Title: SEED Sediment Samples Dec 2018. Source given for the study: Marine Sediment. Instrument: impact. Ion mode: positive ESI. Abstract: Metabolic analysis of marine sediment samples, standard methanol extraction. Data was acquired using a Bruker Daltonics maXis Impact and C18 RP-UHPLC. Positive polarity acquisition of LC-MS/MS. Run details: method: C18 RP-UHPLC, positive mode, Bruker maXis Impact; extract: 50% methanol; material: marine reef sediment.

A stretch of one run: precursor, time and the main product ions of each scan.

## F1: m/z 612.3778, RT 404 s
++++ [above 50% of base peak]	612.3772
+ [below 5%]	89.0593 / 133.0844 / 307.2638 / 308.2664 / 546.3353 / 555.3243 / 555.8268 / 609.3666 / 609.8704

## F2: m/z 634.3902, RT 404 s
++++ [above 50% of base peak]	634.3899
++ [5-20%]	307.2620
+ [below 5%]	133.0842 / 308.2636 / 568.3502 / 568.8528 / 569.3581 / 577.8480 / 631.3827 / 631.8884

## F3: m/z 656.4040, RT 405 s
++++ [above 50% of base peak]	656.4031
++ [5-20%]	307.2606
+ [below 5%]	89.0594 / 308.2676 / 524.3242 / 568.3508 / 590.3624 / 590.8654 / 653.3922 / 654.3858

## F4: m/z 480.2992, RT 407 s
++++ [above 50% of base peak]	480.2991
+++ [20-50%]	307.2611
++ [5-20%]	89.0612 / 121.1009 / 133.0850 / 140.0685 / 284.1958 / 308.2699 / 478.3042

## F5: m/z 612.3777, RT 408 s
++++ [above 50% of base peak]	612.3770
++ [5-20%]	307.2648
+ [below 5%]	95.0859 / 128.9518 / 133.0877 / 200.9547 / 308.2644 / 309.2665 / 546.3374 / 546.8362

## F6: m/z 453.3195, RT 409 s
++++ [above 50% of base peak]	453.3183
+ [below 5%]	307.2608

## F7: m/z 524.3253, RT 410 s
++++ [above 50% of base peak]	524.3235
+ [below 5%]	307.2629 / 308.2724 / 521.8078

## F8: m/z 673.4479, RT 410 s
++++ [above 50% of base peak]	673.4485
+ [below 5%]	87.0423 / 227.1999 / 307.2650 / 308.2749 / 670.4227 / 670.9001

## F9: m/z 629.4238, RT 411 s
++++ [above 50% of base peak]	629.4229
++ [5-20%]	227.1997
+ [below 5%]	228.2030 / 288.9203 / 307.2635 / 563.3351 / 626.3704 / 626.9570

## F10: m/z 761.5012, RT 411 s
++++ [above 50% of base peak]	761.5016
+ [below 5%]	140.0682 / 158.9664 / 226.9527 / 420.8750 / 629.8842 / 759.4961

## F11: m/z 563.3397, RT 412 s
++++ [above 50% of base peak]	563.3394
++ [5-20%]	227.1998
+ [below 5%]	133.0854 / 228.2047 / 307.2640 / 560.3363

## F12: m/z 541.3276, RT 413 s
++++ [above 50% of base peak]	541.3264
++ [5-20%]	227.2004
+ [below 5%]	89.0589 / 133.0845 / 228.2037 / 538.3201

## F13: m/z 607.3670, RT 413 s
++++ [above 50% of base peak]	607.3643
++ [5-20%]	227.2004 / 541.3297 / 541.8279
+ [below 5%]	200.9505 / 497.3076 / 519.8201 / 542.3275 / 573.3586 / 605.4172

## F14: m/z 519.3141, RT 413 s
++++ [above 50% of base peak]	519.3135
++ [5-20%]	227.2001
+ [below 5%]	89.0579 / 228.2030

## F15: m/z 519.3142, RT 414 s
++++ [above 50% of base peak]	519.3132
++ [5-20%]	227.2004
+ [below 5%]	133.0852 / 228.2032 / 333.1848 / 453.2740 / 453.7747 / 475.2930 / 516.3086 / 517.3660

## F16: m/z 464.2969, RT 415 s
++++ [above 50% of base peak]	227.2005
++ [5-20%]	228.2043
+ [below 5%]	89.0595 / 333.1879 / 431.2632

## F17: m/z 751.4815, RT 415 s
++++ [above 50% of base peak]	751.4821
+ [below 5%]	751.8490 / 751.9433

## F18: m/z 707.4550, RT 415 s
++++ [above 50% of base peak]	707.4559
+ [below 5%]	707.8109 / 707.9039

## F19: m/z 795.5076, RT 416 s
++++ [above 50% of base peak]	795.5081

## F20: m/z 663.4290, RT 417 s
++++ [above 50% of base peak]	663.4298
+ [below 5%]	463.2521

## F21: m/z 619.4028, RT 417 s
++++ [above 50% of base peak]	619.4036
+ [below 5%]	419.2255

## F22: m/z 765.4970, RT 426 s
++++ [above 50% of base peak]	765.4950
+ [below 5%]	226.9513 / 307.2642 / 763.5118

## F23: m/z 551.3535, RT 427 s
++++ [above 50% of base peak]	551.3548
+++ [20-50%]	227.2006
++ [5-20%]	228.2046 / 298.8858

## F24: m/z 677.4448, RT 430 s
++++ [above 50% of base peak]	677.4440
+ [below 5%]	200.9532 / 226.9542 / 307.2631 / 674.7149 / 675.4059 / 675.4720

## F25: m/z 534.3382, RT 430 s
++++ [above 50% of base peak]	534.3359
+++ [20-50%]	531.3536 / 532.3522
++ [5-20%]	262.9220
+ [below 5%]	128.9533 / 531.8163

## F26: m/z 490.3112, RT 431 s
++++ [above 50% of base peak]	490.3110
++ [5-20%]	90.9776 / 487.3328 / 488.3291
+ [below 5%]	128.9521 / 133.0840 / 158.9665 / 177.1114 / 265.0844

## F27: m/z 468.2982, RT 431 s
++++ [above 50% of base peak]	468.2988
+ [below 5%]	89.0586 / 128.9521 / 177.1058

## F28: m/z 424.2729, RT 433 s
++++ [above 50% of base peak]	424.2726
++ [5-20%]	289.1675 / 324.3250

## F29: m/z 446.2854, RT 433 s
++++ [above 50% of base peak]	446.2831
++ [5-20%]	207.0559 / 443.3018 / 444.2966

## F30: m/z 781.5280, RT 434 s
++++ [above 50% of base peak]	781.5293

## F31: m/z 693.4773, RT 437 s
++++ [above 50% of base peak]	693.4743
++ [5-20%]	158.9645 / 216.9203 / 226.9522 / 352.8997 / 436.8802 / 650.0415 / 690.4035
+ [below 5%]	656.4154

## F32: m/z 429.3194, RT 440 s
++++ [above 50% of base peak]	429.3193
++ [5-20%]	311.2940
+ [below 5%]	90.9764 / 128.9536 / 158.9627 / 226.9499 / 312.3003

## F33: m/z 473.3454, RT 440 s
++++ [above 50% of base peak]	473.3445
++ [5-20%]	471.2417
+ [below 5%]	142.9388

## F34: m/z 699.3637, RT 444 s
++++ [above 50% of base peak]	699.3594
+ [below 5%]	158.9668 / 200.9497 / 226.9511 / 288.9207 / 654.7281 / 697.4334

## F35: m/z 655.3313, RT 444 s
++++ [above 50% of base peak]	655.3322
+ [below 5%]	200.9527 / 610.6943

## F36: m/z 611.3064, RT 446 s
++++ [above 50% of base peak]	611.3066
++ [5-20%]	200.9521
+ [below 5%]	128.9523 / 144.0775 / 226.9500 / 227.2004 / 566.6670 / 607.8760 / 608.3845 / 609.3714

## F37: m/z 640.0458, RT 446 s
++++ [above 50% of base peak]	640.0461
++ [5-20%]	226.9499 / 596.0200 / 596.3578

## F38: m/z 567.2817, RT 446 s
++++ [above 50% of base peak]	567.2805
+ [below 5%]	128.9531 / 158.9621 / 226.9488 / 227.2009

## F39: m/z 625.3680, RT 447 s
++++ [above 50% of base peak]	622.0283
+++ [20-50%]	623.0330
++ [5-20%]	540.0058 / 625.3698
+ [below 5%]	475.9934 / 477.9901 / 558.0146

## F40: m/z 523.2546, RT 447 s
++++ [above 50% of base peak]	523.2545
+ [below 5%]	90.9824 / 200.9512

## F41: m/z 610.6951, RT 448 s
++++ [above 50% of base peak]	610.6952
++ [5-20%]	200.9543 / 607.8912 / 608.3931
+ [below 5%]	158.9645 / 307.2647 / 336.8652 / 567.0023 / 577.8550 / 607.3847

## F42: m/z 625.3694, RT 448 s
++++ [above 50% of base peak]	622.0290
+++ [20-50%]	623.0316
++ [5-20%]	540.0066 / 625.3710
+ [below 5%]	477.9886 / 558.0165

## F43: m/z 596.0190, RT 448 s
++++ [above 50% of base peak]	596.0193
++ [5-20%]	200.9508 / 552.3278 / 563.3557 / 593.3474
+ [below 5%]	95.0853 / 206.8937 / 227.2030 / 307.2599 / 594.3414

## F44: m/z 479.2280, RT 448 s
++++ [above 50% of base peak]	479.2268
+ [below 5%]	90.9767 / 216.9218

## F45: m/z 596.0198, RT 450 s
++++ [above 50% of base peak]	596.0185
++ [5-20%]	200.9500 / 551.9920 / 552.3133 / 558.8345 / 563.3546
+ [below 5%]	128.9543 / 226.9505 / 307.2576 / 537.2898

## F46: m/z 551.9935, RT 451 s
++++ [above 50% of base peak]	551.9930
++ [5-20%]	89.0609 / 226.9503 / 227.2020 / 307.2652 / 519.3312 / 519.8411 / 548.8219
+ [below 5%]	133.0820 / 158.9648

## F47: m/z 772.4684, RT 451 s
++++ [above 50% of base peak]	772.4662
+ [below 5%]	133.0868 / 158.9628 / 226.9490 / 307.2638 / 308.2640 / 706.4259 / 706.9260 / 768.8131 / 770.4572

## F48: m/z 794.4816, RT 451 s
++++ [above 50% of base peak]	794.4805
++ [5-20%]	307.2644 / 728.4449
+ [below 5%]	89.0588 / 200.9539 / 226.9520 / 308.2615 / 728.9446 / 729.4388 / 791.4630

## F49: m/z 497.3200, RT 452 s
++++ [above 50% of base peak]	497.3190
+ [below 5%]	90.9766 / 128.9514 / 158.9648 / 173.0987

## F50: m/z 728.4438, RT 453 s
++++ [above 50% of base peak]	728.4415
+ [below 5%]	89.0578 / 200.9500 / 307.2622 / 308.2673 / 309.2792 / 662.4033 / 662.9126 / 724.7720 / 726.4399

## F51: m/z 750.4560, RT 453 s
++++ [above 50% of base peak]	750.4532
+ [below 5%]	133.0867 / 158.9641 / 200.9512 / 216.9204 / 226.9534 / 307.2622 / 684.4156 / 684.9289 / 713.4337

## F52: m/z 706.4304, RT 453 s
++++ [above 50% of base peak]	706.4284
+ [below 5%]	89.0603 / 90.9767 / 158.9627 / 200.9542 / 216.9212 / 226.9522 / 307.2603 / 308.2710 / 640.3897

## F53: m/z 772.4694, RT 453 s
++++ [above 50% of base peak]	772.4684
++ [5-20%]	255.2310 / 706.4275 / 706.9335
+ [below 5%]	158.9669 / 226.9492 / 307.2639 / 308.2673 / 318.8742 / 507.2705

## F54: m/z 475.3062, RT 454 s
++++ [above 50% of base peak]	475.3055
+ [below 5%]	103.0747 / 200.9544

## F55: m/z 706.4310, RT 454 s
++++ [above 50% of base peak]	706.4307
++ [5-20%]	226.9511
+ [below 5%]	133.0878 / 200.9545 / 216.9245 / 507.2770 / 640.3857 / 640.8962 / 643.9961 / 671.4105

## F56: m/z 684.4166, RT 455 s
++++ [above 50% of base peak]	684.4160
++ [5-20%]	255.2319
+ [below 5%]	133.0854 / 216.9220 / 226.9489 / 256.2355 / 307.2659 / 352.9035 / 507.2737 / 681.4037

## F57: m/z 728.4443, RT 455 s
++++ [above 50% of base peak]	728.4380
+++ [20-50%]	255.2304
++ [5-20%]	133.0870 / 256.2334 / 307.2650 / 662.4079 / 662.9081
+ [below 5%]	226.9518 / 725.4127

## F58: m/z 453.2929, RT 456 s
++++ [above 50% of base peak]	453.2922
+ [below 5%]	103.0734

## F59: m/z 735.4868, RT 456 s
++++ [above 50% of base peak]	735.4888
++ [5-20%]	80.9487 / 128.9518 / 200.9509 / 305.2526 / 706.9284 / 733.4541 / 733.9377
+ [below 5%]	158.9643 / 406.8492

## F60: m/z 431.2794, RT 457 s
++++ [above 50% of base peak]	431.2777
++ [5-20%]	90.9765 / 158.9653
